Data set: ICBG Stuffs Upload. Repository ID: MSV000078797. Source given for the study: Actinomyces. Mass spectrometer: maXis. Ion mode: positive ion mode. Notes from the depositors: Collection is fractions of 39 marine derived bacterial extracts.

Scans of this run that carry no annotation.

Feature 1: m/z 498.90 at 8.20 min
90.98|48 101.06|48 144.93|43 158.96|100 183.06|45 184.89|59 190.48|44 226.95|93 240.90|41 300.16|46 322.86|43 361.27|41 363.26|39 373.31|54 391.22|43 403.21|39 408.89|48 417.23|31 419.20|47 429.33|45 430.26|31 431.35|34 433.28|34 436.41|47 437.23|35 440.86|38 443.35|40 459.18|33 459.34|40 464.24|32 467.29|34 483.37|52 496.32|52 496.83|56 497.33|39 497.38|43

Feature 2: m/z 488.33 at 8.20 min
66.79|81 88.70|70 135.00|38 151.00|81 158.96|55 209.08|53 218.07|66 226.96|81 240.92|66 247.08|36 305.25|74 331.24|72 335.25|100 355.16|89 370.79|92 379.23|32 387.27|70 389.22|68 419.24|79 423.23|57 424.54|62 426.30|55 427.20|79 428.35|62 429.31|47 429.35|60 431.35|72 485.37|81 486.43|43 488.34|85 488.40|58 488.43|40

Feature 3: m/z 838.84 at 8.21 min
54.98|11 145.54|11 156.14|13 158.96|12 161.20|18 176.06|12 226.17|10 226.95|100 228.96|20 261.08|12 263.12|10 286.99|12 293.13|12 299.90|11 301.09|11 333.20|10 362.92|48 371.18|13 380.88|10 399.21|12 430.91|23 443.31|12 455.86|10 457.33|10 476.86|11 547.34|11 557.49|10 627.29|10 639.74|10 651.70|14 691.38|10 695.33|11 698.43|16 802.52|12 838.60|24 838.80|10

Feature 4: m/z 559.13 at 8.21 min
79.57|68 118.21|47 141.10|71 179.20|55 184.90|87 205.10|65 209.05|63 222.92|63 231.07|51 235.14|58 238.15|54 240.93|60 284.26|62 293.01|49 298.91|56 301.08|60 302.86|53 305.21|53 315.21|77 320.20|62 330.90|64 366.90|64 385.17|50 427.31|78 435.98|53 440.83|54 446.68|64 501.40|50 502.37|69 525.80|53 542.34|73 543.35|74 555.85|55 556.34|56 559.13|100 559.43|50

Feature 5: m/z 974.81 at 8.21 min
52.61|18 64.88|19 114.93|21 124.50|19 158.96|50 226.95|100 251.12|19 286.15|16 290.13|18 294.93|26 301.21|19 309.12|18 317.18|14 319.19|26 362.93|73 371.16|16 372.17|16 410.93|18 417.15|16 428.33|24 428.88|21 430.91|41 439.23|16 495.30|17 516.43|16 582.79|24 586.40|18 641.99|18 682.78|18 737.72|17 766.70|21 842.54|24 905.21|15 907.67|15 910.70|15 910.80|21

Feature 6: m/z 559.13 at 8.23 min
135.00|19 151.08|29 175.41|20 226.95|20 227.96|17 230.92|18 233.11|19 240.92|19 242.93|23 259.11|18 262.90|17 291.17|17 305.14|19 336.85|18 375.66|22 389.31|22 399.25|19 405.56|17 433.29|28 460.32|31 462.30|22 465.91|21 466.84|20 489.29|19 491.37|21 499.45|23 522.29|21 556.43|20 556.49|19 556.70|31 557.03|29 557.39|26 557.51|19 559.13|100 559.39|42 559.50|22

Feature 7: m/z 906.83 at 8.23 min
86.23|9 109.10|11 135.00|11 158.97|20 193.08|10 226.95|100 227.96|8 228.97|8 237.14|9 294.94|9 301.21|9 306.89|12 322.51|9 347.17|11 362.93|47 372.21|11 399.16|8 430.91|15 471.35|10 473.33|10 474.77|8 486.07|8 498.93|8 568.47|9 570.80|9 605.24|8 610.87|9 660.82|10 666.44|9 684.92|8 695.45|8 728.74|8 798.82|8 827.57|8 838.85|9 903.42|9

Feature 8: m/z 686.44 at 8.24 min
46.34|27 158.95|31 175.02|31 208.95|31 235.14|36 266.05|35 317.21|27 348.08|35 348.34|25 361.16|25 426.74|25 433.27|29 437.17|28 445.18|25 449.22|27 486.16|27 527.81|30 546.37|30 564.79|30 573.35|37 618.54|27 625.44|25 640.42|26 643.69|26 650.41|30 670.21|34 674.82|25 683.14|33 683.48|44 683.55|31 683.59|64 684.44|27 686.14|30 686.44|100 686.78|42 686.82|30

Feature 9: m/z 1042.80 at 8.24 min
90.98|24 128.06|21 174.93|15 179.60|30 203.07|19 215.43|17 218.09|16 219.46|21 226.95|100 252.89|23 279.17|21 294.96|17 312.16|16 362.92|54 366.91|15 381.26|16 430.87|22 430.92|34 457.88|16 470.81|22 498.90|47 528.78|18 568.42|18 570.86|16 579.17|16 635.86|18 636.69|21 706.26|18 779.60|16 793.75|22 834.07|19 886.64|17 956.84|16 964.78|21 980.58|17 1027.68|16

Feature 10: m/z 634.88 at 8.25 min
87.10|8 97.39|9 110.77|12 132.94|12 153.06|8 158.96|73 160.96|11 168.11|9 184.89|10 195.10|10 226.95|100 230.93|9 236.35|8 260.94|8 291.98|8 298.00|8 310.33|11 317.22|9 324.88|13 362.93|15 367.17|10 371.16|8 420.25|11 429.35|10 522.47|8 535.31|8 553.78|9 567.37|10 601.37|9 610.07|8 614.72|12 614.80|9 632.58|8 634.84|11 634.92|8 634.93|9

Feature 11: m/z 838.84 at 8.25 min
86.34|7 87.42|7 90.98|9 133.23|10 158.96|28 159.97|7 170.99|8 190.28|8 203.18|7 210.06|10 216.92|8 217.08|7 226.95|100 230.98|9 277.10|7 286.99|7 294.93|8 362.93|38 366.88|7 403.20|7 430.90|15 431.92|8 437.19|7 465.24|10 473.24|7 498.86|7 499.89|9 568.40|7 585.54|7 589.12|7 608.17|8 664.93|8 782.68|9 794.54|7 835.55|7 839.04|9

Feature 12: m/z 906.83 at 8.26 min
90.98|27 131.01|27 134.09|29 158.96|55 159.99|33 179.38|27 183.38|30 226.95|100 227.96|31 235.13|41 294.94|27 295.94|30 309.16|35 310.96|27 332.12|42 362.92|68 362.97|35 374.16|36 407.65|33 410.83|28 429.34|27 430.92|42 503.46|28 512.81|31 573.29|29 632.50|27 634.89|30 635.82|31 653.32|31 691.74|28 707.97|29 720.30|29 794.63|28 804.24|27 825.62|29 903.09|35

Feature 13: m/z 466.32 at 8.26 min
87.52|51 135.71|21 138.07|65 153.56|18 156.14|63 158.96|82 166.16|61 177.16|68 180.07|70 226.95|67 265.14|70 277.15|49 284.69|37 333.28|100 339.06|44 368.80|54 375.28|56 381.23|67 394.31|49 448.14|21 463.29|75 463.66|47 464.06|32 464.28|47 464.42|37 464.80|30

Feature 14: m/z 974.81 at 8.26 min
47.68|10 51.72|12 72.07|11 107.04|10 158.96|15 158.99|11 186.36|11 226.95|100 294.94|11 308.39|14 330.24|13 362.93|43 373.22|12 430.28|11 430.91|65 431.93|11 434.32|11 434.89|10 465.26|13 498.91|11 502.91|10 537.18|12 544.83|11 547.33|14 639.22|11 685.44|11 814.76|10 840.43|13 843.58|11 848.60|11 878.74|10 909.66|14 910.66|16 948.81|12 970.64|12 972.75|11

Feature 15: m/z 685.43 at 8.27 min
80.90|26 123.04|25 128.95|28 145.02|21 158.66|26 185.24|23 198.06|24 212.93|20 235.10|26 235.13|26 271.15|20 284.19|25 340.25|20 418.29|22 420.91|23 442.91|22 512.82|21 515.31|21 553.37|27 587.37|23 609.41|29 615.45|27 620.55|25 621.42|21 642.77|23 646.52|21 656.92|24 656.96|27 663.44|24 666.54|21 667.46|30 669.11|25 683.16|30 683.41|42 685.44|100 685.64|26

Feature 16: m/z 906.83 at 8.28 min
90.98|17 97.10|19 159.97|13 216.93|12 216.98|15 218.59|19 226.95|100 226.99|18 253.15|13 268.96|15 287.99|12 293.00|26 294.94|13 362.94|50 364.92|16 427.31|13 430.92|27 437.87|13 439.16|13 439.49|14 447.35|17 485.45|13 498.92|13 510.34|17 523.23|19 566.90|16 574.31|12 587.34|13 601.55|13 611.76|13 623.50|13 760.83|15 832.02|16 842.51|13 861.77|16 903.09|13

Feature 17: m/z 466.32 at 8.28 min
127.05|41 128.96|67 134.97|40 193.08|26 205.04|34 233.11|45 241.09|69 242.85|19 251.09|64 277.26|28 277.84|81 295.15|62 307.32|86 309.89|24 343.22|31 344.86|41 349.55|67 378.25|93 400.20|62 463.17|67 463.29|55 463.34|59 464.45|88 466.28|78 466.32|66 466.54|100

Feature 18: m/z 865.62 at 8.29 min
47.97|32 86.50|35 89.84|32 182.96|29 191.03|30 211.04|47 226.95|41 227.95|30 257.00|29 263.12|33 312.88|30 320.86|49 321.85|31 324.84|36 325.14|36 362.92|39 383.13|32 455.32|35 457.34|32 482.78|31 496.81|47 525.41|31 533.94|32 534.82|38 542.08|35 542.93|39 544.87|41 548.94|29 570.78|32 621.76|35 627.28|29 712.85|32 829.81|36 852.49|32 863.79|30 865.62|100

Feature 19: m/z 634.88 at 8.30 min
70.45|14 120.98|14 123.08|15 132.99|20 150.41|17 158.96|39 159.97|13 160.96|18 161.02|28 181.12|17 226.95|100 227.95|13 228.96|14 230.01|17 277.10|13 294.94|15 301.21|16 363.17|14 375.13|23 409.30|16 422.99|13 459.31|16 465.33|12 489.34|13 502.89|13 529.46|14 547.42|18 563.36|13 573.48|14 587.36|15 601.38|13 601.88|15 603.32|15 610.40|19 614.74|24 634.93|18

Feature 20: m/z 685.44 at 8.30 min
156.99|23 189.08|24 207.10|25 226.95|25 230.93|21 244.89|21 279.13|20 280.20|24 293.16|20 298.17|21 311.17|21 331.20|22 333.20|20 359.03|31 373.28|22 392.85|32 403.32|25 461.28|22 477.28|25 559.45|21 568.46|20 573.50|21 607.29|21 613.41|21 621.42|23 625.43|22 661.31|23 664.11|21 682.78|20 683.13|26 683.44|40 683.51|27 683.64|34 685.44|100 685.58|29 685.75|23

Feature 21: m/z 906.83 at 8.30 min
158.96|15 162.92|11 162.94|8 184.89|13 226.95|100 235.01|8 243.95|9 262.62|11 291.09|10 294.94|9 296.94|9 301.21|8 302.98|9 319.23|8 324.90|10 333.18|13 361.89|9 362.92|34 372.95|9 411.31|9 430.92|32 431.92|8 449.11|9 454.76|9 504.87|8 522.79|9 570.77|9 571.32|9 579.29|12 607.79|9 683.86|9 699.24|9 713.20|9 802.90|10 826.19|8 832.50|9

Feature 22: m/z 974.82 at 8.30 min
71.58|19 72.13|25 120.10|18 148.26|18 149.29|27 158.96|30 221.13|19 226.95|100 227.68|19 227.97|22 294.94|36 297.02|27 313.15|18 317.18|20 362.93|45 367.10|22 373.17|25 399.20|22 430.91|62 431.26|21 458.38|21 498.91|36 521.16|21 566.89|27 570.92|24 573.38|21 610.78|20 620.53|21 654.76|19 693.76|20 884.71|21 909.66|29 910.61|20 912.64|20 955.62|21 971.43|19

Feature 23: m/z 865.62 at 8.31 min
108.12|19 116.53|19 123.04|19 142.99|21 158.97|39 186.76|22 189.06|22 189.08|19 226.95|37 240.92|19 252.87|18 273.38|21 295.12|20 303.19|25 308.90|18 320.87|19 329.24|19 341.23|19 343.24|20 354.18|18 362.85|19 369.26|19 372.23|22 385.89|22 390.21|20 433.26|19 466.86|19 578.40|20 598.78|27 600.53|19 733.56|19 799.59|20 865.54|30 865.62|100 865.69|25 865.75|24

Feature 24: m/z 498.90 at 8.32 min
64.53|26 93.06|33 95.63|31 128.95|27 146.91|21 149.11|18 158.96|100 159.97|27 162.94|22 184.89|29 184.98|29 191.82|33 196.16|22 197.07|21 220.93|19 221.04|20 226.95|18 230.92|29 249.11|27 251.13|17 252.88|27 262.90|22 318.79|21 322.87|19 330.90|19 414.30|26 415.17|18 421.89|21 427.31|18 428.30|18 447.29|20 482.77|19 496.75|23 496.82|26 497.03|19 497.33|31

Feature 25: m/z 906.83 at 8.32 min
50.01|23 80.71|23 106.15|25 157.39|20 158.96|19 166.09|19 197.83|26 226.95|96 239.04|18 277.10|18 285.12|16 292.97|18 294.94|23 299.19|25 312.20|24 312.29|17 312.94|18 316.11|19 362.92|100 363.95|25 391.10|21 430.93|57 469.22|16 506.30|18 519.27|18 566.84|18 566.89|19 615.57|17 683.41|18 719.24|19 728.72|18 749.60|18 780.57|21 859.48|18 873.07|22 904.05|28

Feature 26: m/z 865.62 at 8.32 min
119.59|16 135.01|16 158.96|24 165.09|11 182.89|12 197.18|15 204.01|16 226.94|12 252.87|10 256.95|11 294.95|11 300.85|15 345.24|12 352.92|17 357.14|11 366.90|13 397.24|13 399.37|14 403.25|13 412.82|11 414.83|11 541.39|12 547.17|12 597.09|12 641.76|13 642.42|11 714.75|11 716.30|13 805.97|16 810.66|11 832.45|12 833.53|12 850.72|13 863.99|11 865.62|100 865.72|22

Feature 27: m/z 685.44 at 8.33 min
135.00|16 178.15|12 181.05|13 184.90|17 222.91|13 226.94|20 265.11|16 282.07|16 298.83|15 323.88|19 325.84|12 398.87|15 402.31|13 402.84|19 406.00|14 410.95|19 441.21|14 487.33|14 502.40|14 553.30|13 556.59|24 562.77|14 574.49|15 598.41|14 599.57|19 599.70|13 625.22|16 641.52|13 663.47|17 664.08|13 668.93|16 682.43|13 683.64|18 683.67|17 685.36|15 685.43|100

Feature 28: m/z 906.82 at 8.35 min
54.84|14 101.74|15 158.31|16 158.97|30 205.12|18 226.63|22 226.95|100 270.99|15 292.93|16 295.95|15 303.20|15 310.10|20 312.30|16 362.93|24 362.99|15 389.20|17 413.83|18 430.92|41 432.90|14 437.20|14 440.74|15 454.18|16 481.21|15 498.89|19 498.93|14 502.47|14 507.14|16 513.43|14 519.21|15 544.80|18 602.27|15 722.76|16 819.80|15 842.52|15 857.34|15 873.08|16

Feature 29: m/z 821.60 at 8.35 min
157.09|12 158.96|12 191.11|15 214.10|12 216.48|12 226.95|27 226.98|12 236.09|11 242.34|14 273.10|11 283.12|12 284.05|16 298.91|12 301.21|12 303.14|16 336.03|13 362.90|11 369.12|16 369.20|12 414.14|14 437.19|14 457.83|11 479.19|11 493.38|12 507.30|11 558.81|11 575.79|12 585.44|11 647.43|12 753.60|11 774.74|12 787.53|12 803.99|19 818.54|14 821.59|100 821.72|16

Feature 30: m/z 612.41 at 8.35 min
124.09|14 135.00|15 135.05|16 139.07|17 158.96|19 173.20|14 196.21|21 228.20|17 233.19|20 247.16|15 249.13|18 255.24|16 271.06|19 283.25|15 299.18|21 303.21|16 345.24|14 346.24|27 349.17|14 373.19|19 377.27|14 405.30|17 462.36|19 501.47|15 527.44|17 545.45|19 551.34|16 553.44|14 555.43|15 609.10|25 609.34|22 609.76|24 610.10|22 612.33|28 612.41|100 612.53|22

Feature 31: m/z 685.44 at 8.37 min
135.00|12 144.92|14 193.07|10 205.09|10 235.14|10 252.90|12 269.44|10 276.38|11 319.22|10 386.30|11 389.31|11 395.23|10 403.31|12 415.25|10 467.42|10 527.26|10 583.47|11 596.43|11 599.59|11 624.40|10 626.50|11 643.40|11 659.46|11 666.51|11 667.16|13 667.45|13 681.61|11 682.47|10 682.59|10 683.47|10 683.53|22 683.57|13 683.63|21 683.71|13 685.44|100 685.54|28

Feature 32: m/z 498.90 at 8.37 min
90.98|25 105.07|15 130.15|26 158.97|100 159.97|35 184.89|18 191.11|32 192.04|39 194.08|23 198.46|25 226.96|41 234.04|24 261.10|25 263.16|26 277.14|21 302.26|20 302.85|23 357.21|27 363.17|20 366.54|25 371.25|26 383.26|20 405.68|19 437.26|22 443.34|41 467.30|29 483.25|23 483.33|18 496.02|22 496.84|18 497.22|22 497.31|29 497.35|29 498.58|17 498.80|31 499.16|23

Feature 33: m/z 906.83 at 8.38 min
58.06|24 150.10|25 158.97|42 201.13|20 223.69|25 226.95|100 227.95|19 228.95|20 245.10|23 284.27|28 301.21|23 315.01|20 351.07|21 362.93|68 369.19|27 377.20|23 399.19|21 430.91|44 430.98|21 437.18|59 465.23|23 477.26|22 487.39|20 492.80|21 505.30|23 560.81|30 561.85|19 582.43|27 586.56|20 608.85|22 615.53|19 647.45|19 699.50|20 729.06|22 904.09|31 904.14|27

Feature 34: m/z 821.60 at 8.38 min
100.07|11 158.16|12 158.97|19 162.99|14 178.05|11 225.14|11 226.95|14 228.11|15 251.18|14 264.89|13 301.20|14 311.79|13 336.84|14 361.18|11 402.83|11 420.85|11 463.35|13 485.43|13 505.87|12 540.68|11 585.47|11 592.81|12 604.43|13 617.31|11 678.56|11 711.73|11 763.67|11 767.18|12 772.77|11 779.85|13 780.47|14 807.68|12 817.71|12 821.34|14 821.59|100 821.70|19

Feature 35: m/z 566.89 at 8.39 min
46.60|12 49.52|18 56.04|14 60.03|10 76.77|9 103.44|15 123.05|11 158.96|35 160.96|11 162.94|11 178.99|14 180.08|11 202.11|11 223.13|9 226.95|100 227.98|9 229.06|13 230.95|15 294.96|9 313.16|15 343.22|12 490.24|12 511.38|15 538.28|10 563.37|12 564.38|21 564.62|14 565.04|10 566.61|9

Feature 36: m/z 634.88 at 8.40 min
80.42|13 126.46|15 158.96|67 159.01|14 159.96|14 162.95|18 216.39|12 226.50|17 226.95|100 227.95|14 237.97|16 243.94|13 254.87|14 275.16|27 279.14|14 287.15|15 332.20|13 349.17|12 363.28|15 366.91|20 369.21|13 409.28|18 417.38|15 431.26|12 464.24|13 518.37|15 544.81|13 574.33|16 597.89|18 598.42|13 603.36|13 608.74|19 619.45|14 620.66|18 632.90|23 634.73|20

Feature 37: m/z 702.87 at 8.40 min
88.50|15 95.67|14 131.06|15 140.96|15 158.96|66 170.26|13 226.95|100 226.99|16 228.95|15 255.06|14 263.13|14 279.21|13 283.26|17 287.24|14 294.93|14 300.07|15 303.21|15 344.05|15 351.22|15 362.92|41 375.24|17 376.83|15 382.24|14 383.93|16 416.26|15 472.80|14 481.81|21 581.36|16 589.38|14 599.44|14 621.92|13 641.47|14 679.10|14 699.43|15 700.46|22 700.77|16

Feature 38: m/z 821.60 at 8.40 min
132.98|8 158.96|9 191.06|8 230.94|11 252.92|9 274.18|8 283.01|10 302.22|10 327.18|9 331.31|8 345.16|7 362.91|15 371.26|7 389.86|9 390.30|7 415.16|8 418.85|8 424.28|9 437.19|15 488.92|7 519.32|8 527.40|8 535.12|7 573.47|8 583.50|7 681.51|8 685.73|8 730.96|7 756.24|8 786.01|11 787.53|7 795.54|11 797.80|9 818.58|12 821.59|100 821.74|8

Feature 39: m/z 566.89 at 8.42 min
50.18|17 50.79|10 63.32|13 90.68|11 109.10|12 113.36|17 132.57|13 138.42|13 139.76|12 143.58|10 144.89|13 158.85|12 158.96|55 226.95|100 227.01|12 229.97|11 230.93|17 231.93|16 282.23|12 282.27|15 283.27|10 296.90|16 301.23|13 331.62|12 333.27|11 366.94|11 451.38|12 481.87|11 545.37|12 547.33|11 563.38|21 563.44|12 564.36|15 564.46|15 565.35|11 566.62|12

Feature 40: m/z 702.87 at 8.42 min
86.93|8 111.70|13 123.08|9 129.98|11 154.36|9 156.30|8 156.75|9 158.96|60 192.15|9 226.95|100 228.97|9 244.88|9 279.16|9 326.17|9 353.23|9 356.08|8 362.88|8 362.95|8 363.92|12 365.15|10 371.17|9 415.27|10 429.08|11 430.91|8 434.89|10 448.35|11 499.45|10 515.46|9 544.50|8 608.73|9 612.17|11 649.78|14 662.07|8 685.72|14 699.98|10 700.50|10
